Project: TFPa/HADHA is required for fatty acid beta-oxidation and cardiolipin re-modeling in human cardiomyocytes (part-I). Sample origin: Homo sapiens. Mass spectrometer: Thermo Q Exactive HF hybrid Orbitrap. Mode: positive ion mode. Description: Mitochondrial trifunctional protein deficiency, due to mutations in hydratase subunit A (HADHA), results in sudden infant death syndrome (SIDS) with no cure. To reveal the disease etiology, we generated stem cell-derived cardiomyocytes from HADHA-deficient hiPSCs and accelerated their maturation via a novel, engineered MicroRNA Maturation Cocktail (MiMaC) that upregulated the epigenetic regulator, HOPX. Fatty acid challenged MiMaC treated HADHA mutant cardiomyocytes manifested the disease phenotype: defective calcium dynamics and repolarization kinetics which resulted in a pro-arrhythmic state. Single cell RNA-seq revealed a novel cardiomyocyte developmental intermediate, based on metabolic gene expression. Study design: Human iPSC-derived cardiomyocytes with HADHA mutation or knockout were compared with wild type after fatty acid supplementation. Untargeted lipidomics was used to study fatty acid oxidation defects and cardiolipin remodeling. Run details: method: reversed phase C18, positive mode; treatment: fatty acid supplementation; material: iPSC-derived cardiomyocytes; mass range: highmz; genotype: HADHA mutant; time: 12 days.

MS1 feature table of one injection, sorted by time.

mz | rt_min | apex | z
1481.241 | 9.58 | 6.2e4 | -
1542.954 | 9.58 | 6.1e4 | -
1739.470 | 9.58 | 5.9e4 | 1
1564.439 | 9.58 | 5.4e4 | -
1568.130 | 9.58 | 5.3e4 | -
1568.419 | 9.58 | 5.3e4 | 2
1647.898 | 9.58 | 5.1e4 | -
1642.895 | 9.58 | 5.0e4 | -
1802.442 | 9.58 | 4.8e4 | -
1571.431 | 9.58 | 4.8e4 | -
1594.429 | 9.58 | 4.7e4 | -
1649.378 | 9.58 | 4.3e4 | -
1530.453 | 9.59 | 9.7e4 | -
1539.440 | 9.59 | 6.6e4 | -
1541.446 | 9.59 | 4.6e4 | 1
1584.926 | 9.60 | 4.9e4 | -
1547.464 | 9.60 | 4.3e4 | -
1650.885 | 9.60 | 4.2e4 | -
1522.475 | 9.61 | 4.0e5 | -
1533.466 | 9.61 | 3.1e5 | 1
1539.951 | 9.61 | 9.8e4 | -
1618.913 | 9.61 | 6.6e4 | -
1593.427 | 9.61 | 6.0e4 | 2
1588.414 | 9.61 | 4.6e4 | -
1548.973 | 9.61 | 1.2e5 | -
1563.949 | 9.61 | 1.0e5 | -
1664.895 | 9.61 | 9.5e4 | -
1530.943 | 9.61 | 7.0e4 | -
1541.956 | 9.61 | 7.0e4 | -
1574.936 | 9.61 | 4.7e4 | 2
1581.143 | 9.61 | 4.4e4 | 1
1695.828 | 9.62 | 6.0e4 | -
1506.040 | 9.62 | 6.5e5 | 1
1545.973 | 9.62 | 5.9e5 | -
1523.067 | 9.62 | 5.3e5 | 1
1528.024 | 9.62 | 3.2e5 | 1
1603.931 | 9.62 | 2.0e5 | 1
1534.977 | 9.62 | 2.0e5 | 1
1524.493 | 9.62 | 1.9e5 | 1
1752.432 | 9.62 | 1.1e5 | -
1576.458 | 9.62 | 9.3e4 | -
1727.419 | 9.62 | 8.7e4 | -
1605.432 | 9.62 | 7.1e4 | -
1559.933 | 9.62 | 6.8e4 | -
1722.849 | 9.62 | 6.8e4 | -
1619.905 | 9.62 | 6.3e4 | -
1621.403 | 9.62 | 6.0e4 | -
1567.126 | 9.62 | 5.8e4 | -
1701.401 | 9.62 | 5.8e4 | -
1576.938 | 9.62 | 5.2e4 | -
1543.459 | 9.62 | 4.2e4 | -
1645.902 | 9.62 | 5.8e4 | 1
1513.493 | 9.63 | 5.9e4 | -
1649.887 | 9.63 | 4.3e4 | 2
1546.976 | 9.63 | 5.9e5 | 1
1546.475 | 9.63 | 1.3e5 | 1
1662.890 | 9.63 | 1.2e5 | -
1540.960 | 9.63 | 7.7e4 | -
1437.003 | 9.63 | 6.9e4 | -
1607.929 | 9.63 | 6.6e4 | -
1604.429 | 9.63 | 6.4e4 | -
1631.957 | 9.63 | 5.8e4 | -
1660.877 | 9.63 | 5.1e4 | -
1634.908 | 9.63 | 4.9e4 | -
1625.375 | 9.63 | 4.4e4 | -
1700.397 | 9.63 | 4.3e4 | -
1622.908 | 9.64 | 4.5e4 | 1
1525.501 | 9.64 | 7.6e4 | -
1663.893 | 9.65 | 1.2e5 | -
1665.898 | 9.65 | 6.7e4 | -
1571.981 | 9.65 | 5.6e4 | -
1634.409 | 9.65 | 4.7e4 | -
1548.484 | 9.65 | 4.7e4 | -
1721.848 | 9.66 | 7.0e4 | -
1629.944 | 9.66 | 4.9e4 | 1
1463.021 | 9.66 | 4.6e4 | 1
1666.910 | 9.66 | 4.2e4 | -
1537.494 | 9.66 | 4.2e4 | -
1719.845 | 9.67 | 4.4e4 | -
1687.910 | 9.68 | 4.4e4 | -
1550.005 | 9.71 | 1.3e5 | -
1571.993 | 9.71 | 8.9e4 | -
1631.959 | 9.71 | 5.4e4 | -
1462.018 | 9.71 | 5.3e4 | -
1348.980 | 9.71 | 4.7e4 | -
1442.008 | 9.71 | 4.5e4 | -
1907.514 | 9.72 | 6.1e4 | -
1830.479 | 9.73 | 1.6e5 | -
1551.010 | 9.73 | 1.2e5 | -
1880.495 | 9.73 | 9.2e4 | 1
1854.479 | 9.73 | 8.4e4 | 1
1278.902 | 9.73 | 4.8e4 | -
1906.511 | 9.73 | 4.6e4 | -
1908.518 | 9.73 | 4.4e4 | -
1753.436 | 9.75 | 1.2e5 | -
1778.448 | 9.75 | 1.8e5 | 1
1831.483 | 9.75 | 1.7e5 | -
1572.995 | 9.75 | 8.4e4 | 1
1804.464 | 9.76 | 1.7e5 | 1
1677.405 | 9.76 | 1.6e5 | -
1702.417 | 9.79 | 2.6e5 | 1
1676.402 | 9.79 | 1.3e5 | -
1471.956 | 9.79 | 7.8e4 | -
1728.432 | 9.79 | 3.0e5 | 1
1600.369 | 9.79 | 5.5e4 | 1
1399.963 | 9.79 | 4.3e4 | -
1470.948 | 9.80 | 5.6e4 | -
1626.385 | 9.81 | 1.7e5 | 1
1473.973 | 9.82 | 3.6e5 | 1
1495.955 | 9.82 | 3.1e5 | 1
1425.977 | 9.82 | 2.2e5 | -
1554.917 | 9.82 | 8.4e4 | 1
1469.938 | 9.82 | 6.8e4 | -
1448.960 | 9.82 | 6.5e4 | -
1396.011 | 9.82 | 4.8e4 | -
1550.349 | 9.83 | 9.0e4 | 1
1754.447 | 9.83 | 4.2e5 | 1
1652.400 | 9.83 | 3.3e5 | 1
1426.981 | 9.83 | 1.9e5 | -
1553.913 | 9.83 | 8.1e4 | -
1509.467 | 9.83 | 5.6e4 | 1
1533.060 | 9.83 | 5.0e4 | -
1550.095 | 9.83 | 5.0e4 | 1
1509.965 | 9.83 | 5.0e4 | -
1498.475 | 9.85 | 5.6e4 | 1
1678.415 | 9.86 | 5.3e5 | 1
1522.973 | 9.86 | 4.3e5 | -
1403.996 | 9.86 | 3.8e5 | 1
1421.022 | 9.86 | 3.7e5 | 1
1579.930 | 9.86 | 1.4e5 | 1
1576.366 | 9.86 | 1.4e5 | 1
1638.890 | 9.86 | 6.9e4 | 1
1377.980 | 9.86 | 6.8e4 | 1
1549.085 | 9.86 | 6.2e4 | -
1605.390 | 9.86 | 5.9e4 | -
1775.507 | 9.86 | 5.7e4 | 1
1395.006 | 9.86 | 5.1e4 | -
1673.459 | 9.86 | 4.2e4 | 1
1704.431 | 9.87 | 6.7e5 | 1
1832.493 | 9.87 | 5.8e5 | 1
1521.971 | 9.87 | 4.8e5 | -
1603.386 | 9.87 | 2.4e5 | 1
1858.507 | 9.87 | 2.2e5 | 1
1581.935 | 9.87 | 1.1e5 | -
1801.521 | 9.87 | 7.0e4 | 1
1700.478 | 9.87 | 5.2e4 | -
1827.536 | 9.87 | 4.7e4 | 1
1543.129 | 9.87 | 4.3e4 | -
1602.382 | 9.89 | 1.8e5 | -
1582.936 | 9.89 | 7.0e4 | -
1522.473 | 9.89 | 5.4e4 | 1
1500.490 | 9.89 | 5.4e4 | -
1510.976 | 9.89 | 4.5e4 | 2
1607.951 | 9.90 | 7.9e4 | 1
1623.442 | 9.90 | 5.4e4 | -
1666.911 | 9.90 | 4.5e4 | 1
1756.461 | 9.91 | 6.3e5 | 1
1628.399 | 9.91 | 4.6e5 | 1
1526.002 | 9.91 | 3.4e5 | 1
1547.988 | 9.91 | 2.2e5 | 1
1276.353 | 9.91 | 1.8e5 | 1
1664.907 | 9.91 | 6.6e4 | -
1725.494 | 9.91 | 4.9e4 | 1
1751.506 | 9.91 | 4.2e4 | 1
1606.951 | 9.92 | 8.0e4 | -
1624.450 | 9.92 | 5.6e4 | 1
1654.415 | 9.94 | 6.1e5 | 1
1649.462 | 9.94 | 5.6e4 | 1
1665.909 | 9.94 | 4.8e4 | -
1241.988 | 9.96 | 4.3e4 | -
1508.056 | 9.97 | 2.3e5 | 1
1525.084 | 9.97 | 2.1e5 | -
1675.478 | 9.97 | 8.2e4 | 1
1527.095 | 9.97 | 7.3e4 | 1
1552.018 | 9.97 | 6.4e4 | 1
1701.493 | 9.98 | 1.3e5 | 1
1574.006 | 9.98 | 4.3e4 | 1
1777.530 | 9.98 | 4.2e4 | 1
1530.038 | 9.98 | 1.2e5 | 1
1268.003 | 9.98 | 4.6e4 | 1
1510.066 | 9.98 | 8.4e4 | -
1612.404 | 9.98 | 6.8e4 | -
1586.388 | 9.98 | 5.6e4 | 1
1727.508 | 10.00 | 1.6e5 | 1
1754.527 | 10.00 | 1.6e5 | 1
1526.090 | 10.00 | 1.5e5 | -
1613.409 | 10.00 | 6.3e4 | -
1817.439 | 10.00 | 4.8e4 | 1
1550.308 | 10.00 | 4.4e4 | -
1753.523 | 10.02 | 1.3e5 | -
1551.314 | 10.02 | 5.5e4 | -
1363.204 | 10.02 | 4.7e4 | 1
1368.158 | 10.04 | 7.3e4 | 1
1576.324 | 10.04 | 5.1e4 | 1
1464.034 | 10.04 | 4.9e4 | 1
1885.530 | 10.07 | 2.0e5 | -
1858.508 | 10.07 | 1.4e5 | 1
1936.558 | 10.07 | 5.3e4 | 1
1834.509 | 10.08 | 5.9e5 | 1
1860.523 | 10.08 | 4.3e5 | 1
1886.537 | 10.08 | 2.5e5 | -
1884.525 | 10.08 | 1.5e5 | -
1910.542 | 10.08 | 1.1e5 | 1
1829.556 | 10.08 | 5.2e4 | -
1803.543 | 10.08 | 4.7e4 | 1
1830.558 | 10.10 | 5.9e4 | -
1406.011 | 10.12 | 6.4e5 | 1
1423.038 | 10.12 | 5.3e5 | 1
1449.974 | 10.12 | 1.9e5 | 1
1379.996 | 10.12 | 7.6e4 | 1
1702.497 | 10.12 | 5.7e4 | 1
1397.023 | 10.12 | 5.6e4 | 1
1472.959 | 10.12 | 1.1e5 | -
1694.448 | 10.14 | 5.3e4 | 1
1706.447 | 10.14 | 4.9e5 | 1
1680.431 | 10.14 | 3.0e5 | 1
1654.416 | 10.14 | 1.2e5 | 1
1701.494 | 10.14 | 4.5e4 | -
1427.993 | 10.15 | 3.4e5 | 1
1471.956 | 10.15 | 1.3e5 | -
1497.970 | 10.15 | 1.2e5 | 1
1720.462 | 10.15 | 6.4e4 | 1
1556.934 | 10.15 | 4.3e4 | 1
1746.478 | 10.15 | 6.4e4 | 1
1748.485 | 10.16 | 4.2e4 | -
1432.026 | 10.18 | 6.0e5 | 1
1449.053 | 10.18 | 5.6e5 | 1
1454.008 | 10.18 | 3.9e5 | 1
1887.544 | 10.18 | 2.4e5 | -
1502.001 | 10.18 | 1.7e5 | 1
1523.986 | 10.18 | 1.1e5 | 1
1913.563 | 10.18 | 9.4e4 | 1
1772.492 | 10.18 | 5.1e4 | 1
1480.023 | 10.19 | 3.8e5 | 1
1888.554 | 10.20 | 2.5e5 | -
1268.128 | 10.21 | 6.6e4 | -
1476.074 | 10.22 | 5.9e5 | 1
1263.171 | 10.22 | 6.1e4 | -
1269.131 | 10.22 | 6.1e4 | -
1922.509 | 10.22 | 4.5e4 | -
1501.083 | 10.23 | 3.0e5 | -
1753.523 | 10.23 | 2.5e5 | 1
1350.372 | 10.23 | 1.5e5 | 1
1506.037 | 10.23 | 1.2e5 | 1
1503.096 | 10.23 | 1.0e5 | 1
1478.081 | 10.23 | 7.9e4 | -
1842.441 | 10.23 | 7.2e4 | -
1264.174 | 10.23 | 5.6e4 | 1
1901.414 | 10.23 | 4.7e4 | -
1954.446 | 10.23 | 4.5e4 | -
1529.017 | 10.23 | 4.3e4 | -
1817.433 | 10.23 | 5.0e4 | -
1289.188 | 10.25 | 5.7e4 | -
1805.555 | 10.25 | 5.2e5 | 1
1779.540 | 10.25 | 4.4e5 | 1
1484.056 | 10.25 | 3.5e5 | 1
1831.570 | 10.25 | 2.9e5 | 1
1502.088 | 10.25 | 2.5e5 | -
1656.426 | 10.25 | 1.6e5 | 1
1843.453 | 10.25 | 1.2e5 | 1
1857.585 | 10.25 | 1.1e5 | 1
1868.463 | 10.25 | 9.6e4 | 1
1510.070 | 10.25 | 7.6e4 | -
1902.407 | 10.25 | 5.1e4 | -
1955.445 | 10.25 | 4.6e4 | 1
1926.420 | 10.25 | 4.5e4 | 1
1894.485 | 10.27 | 6.8e4 | 1
1528.113 | 10.27 | 5.2e4 | -
1677.494 | 10.27 | 1.4e5 | 1
1290.191 | 10.27 | 4.3e4 | -
1315.202 | 10.28 | 9.7e4 | 1
1527.098 | 10.28 | 6.5e4 | -
1729.524 | 10.29 | 3.6e5 | 1
1889.559 | 10.29 | 3.0e5 | 1
1703.507 | 10.29 | 2.8e5 | 1
1580.402 | 10.29 | 9.3e4 | 1
1450.275 | 10.29 | 7.1e4 | 1
1604.471 | 10.29 | 5.8e4 | 1
1610.429 | 10.29 | 5.1e4 | -
1916.579 | 10.29 | 5.1e4 | -
1320.158 | 10.29 | 6.3e4 | 1
1606.415 | 10.30 | 6.4e5 | 1
1601.460 | 10.30 | 1.9e5 | 1
1476.292 | 10.30 | 1.3e5 | 1
1915.575 | 10.30 | 8.1e4 | -
1792.427 | 10.30 | 5.7e4 | 1
1511.076 | 10.30 | 5.4e4 | -
1627.476 | 10.31 | 5.1e5 | 1
1755.538 | 10.31 | 2.8e5 | -
1502.310 | 10.31 | 7.9e4 | 1
1674.418 | 10.31 | 5.9e4 | 1
1756.542 | 10.32 | 3.7e5 | -
1690.462 | 10.32 | 6.9e4 | 1
1818.446 | 10.32 | 6.3e4 | 1
1718.408 | 10.32 | 5.1e4 | 1
1245.005 | 10.33 | 4.3e4 | 1
1742.422 | 10.33 | 8.9e4 | 1
1700.435 | 10.33 | 8.6e4 | 1
1749.495 | 10.33 | 6.6e4 | 1
1782.557 | 10.34 | 3.4e5 | -
1769.430 | 10.34 | 2.1e5 | -
1771.436 | 10.34 | 1.2e5 | 1
1726.448 | 10.34 | 1.0e5 | -
1716.487 | 10.34 | 7.3e4 | 1
1845.470 | 10.34 | 6.6e4 | -
1685.723 | 10.35 | 4.4e4 | -
1737.769 | 10.36 | 6.0e4 | -
1710.742 | 10.36 | 4.9e4 | -
1794.446 | 10.36 | 1.9e5 | 1
1770.433 | 10.36 | 1.7e5 | -
1768.426 | 10.36 | 1.5e5 | -
1727.454 | 10.36 | 1.2e5 | 1
1752.462 | 10.36 | 1.1e5 | 1
1778.480 | 10.36 | 8.5e4 | 1
1775.513 | 10.36 | 8.0e4 | -
1804.489 | 10.36 | 7.7e4 | -
1828.388 | 10.36 | 6.5e4 | -
1748.493 | 10.36 | 5.9e4 | -
1773.444 | 10.36 | 4.8e4 | -
1852.400 | 10.36 | 4.7e4 | 1
1821.468 | 10.39 | 2.1e5 | 1
1780.485 | 10.39 | 7.9e4 | -
1736.762 | 10.39 | 5.4e4 | -
1832.513 | 10.39 | 4.4e4 | -
1808.574 | 10.40 | 2.3e5 | -
1830.506 | 10.40 | 5.1e4 | -
1820.464 | 10.40 | 1.8e5 | -
1762.724 | 10.40 | 7.7e4 | -
1762.787 | 10.40 | 5.3e4 | 1
1833.589 | 10.41 | 1.5e5 | 1
1846.480 | 10.41 | 1.3e5 | 1
1805.492 | 10.41 | 8.8e4 | 1
1831.515 | 10.41 | 6.3e4 | -
1878.422 | 10.41 | 4.5e4 | 1
1915.584 | 10.41 | 5.5e4 | -
1904.432 | 10.42 | 4.7e4 | 1
1864.554 | 10.43 | 6.1e5 | 1
1914.575 | 10.43 | 4.5e4 | -
1786.575 | 10.43 | 1.9e5 | -
1859.606 | 10.43 | 1.1e5 | 1
1850.491 | 10.43 | 6.7e4 | -
1800.525 | 10.43 | 6.5e4 | -
1774.506 | 10.43 | 6.0e4 | -
1580.355 | 10.43 | 5.8e4 | 1
1642.449 | 10.43 | 5.2e4 | 1
1668.463 | 10.43 | 4.9e4 | 1
1606.367 | 10.43 | 4.4e4 | 1
1746.508 | 10.43 | 4.3e4 | -
1760.554 | 10.44 | 1.3e5 | -
1745.501 | 10.44 | 6.5e4 | -
1744.496 | 10.46 | 7.7e4 | -
1933.460 | 10.46 | 5.6e4 | 1
1801.526 | 10.47 | 6.0e4 | -
1434.040 | 10.48 | 1.4e5 | 1
1768.501 | 10.48 | 8.5e4 | 1
1872.490 | 10.48 | 8.1e4 | -
1698.479 | 10.48 | 7.6e4 | -
1760.554 | 10.48 | 7.4e4 | -
1452.074 | 10.48 | 7.4e4 | 1
1743.486 | 10.48 | 6.1e4 | -
1932.460 | 10.48 | 5.4e4 | -
1699.481 | 10.49 | 1.0e5 | 1
1794.522 | 10.49 | 7.5e4 | 1
1727.503 | 10.49 | 5.1e4 | 1
1724.494 | 10.51 | 1.6e5 | 1
1424.390 | 10.51 | 1.1e5 | -
1890.571 | 10.51 | 2.5e5 | -
1425.391 | 10.51 | 1.6e5 | 1
1916.590 | 10.51 | 1.0e5 | -
1820.542 | 10.51 | 5.1e4 | 1
1751.512 | 10.52 | 2.6e5 | -
1891.574 | 10.53 | 3.5e5 | -
1750.509 | 10.53 | 2.1e5 | -
1776.525 | 10.53 | 2.0e5 | 1
1752.517 | 10.53 | 1.5e5 | 1
1917.593 | 10.53 | 1.2e5 | -
1436.049 | 10.53 | 4.9e4 | -
1477.083 | 10.53 | 1.1e5 | 1
1898.512 | 10.53 | 9.9e4 | -
1451.068 | 10.53 | 9.6e4 | -
1957.475 | 10.53 | 6.2e4 | 1
1822.550 | 10.53 | 5.0e4 | -
1462.063 | 10.53 | 5.0e4 | -
1486.070 | 10.53 | 4.8e4 | -
1885.625 | 10.53 | 4.3e4 | 1
1930.454 | 10.53 | 4.2e4 | 1
1771.563 | 10.54 | 4.2e4 | -
1960.477 | 10.55 | 4.3e4 | 1
1861.616 | 10.55 | 4.0e5 | -
1803.545 | 10.55 | 1.5e5 | -
1460.056 | 10.55 | 1.3e5 | -
1927.540 | 10.55 | 7.5e4 | -
1856.527 | 10.55 | 4.5e4 | -
1503.099 | 10.55 | 4.5e4 | -
1835.602 | 10.56 | 5.7e5 | 1
1899.516 | 10.56 | 1.5e5 | -
1461.060 | 10.57 | 1.1e5 | -
1984.495 | 10.57 | 6.1e4 | -
1857.532 | 10.57 | 5.7e4 | -
1847.473 | 10.57 | 5.0e4 | -
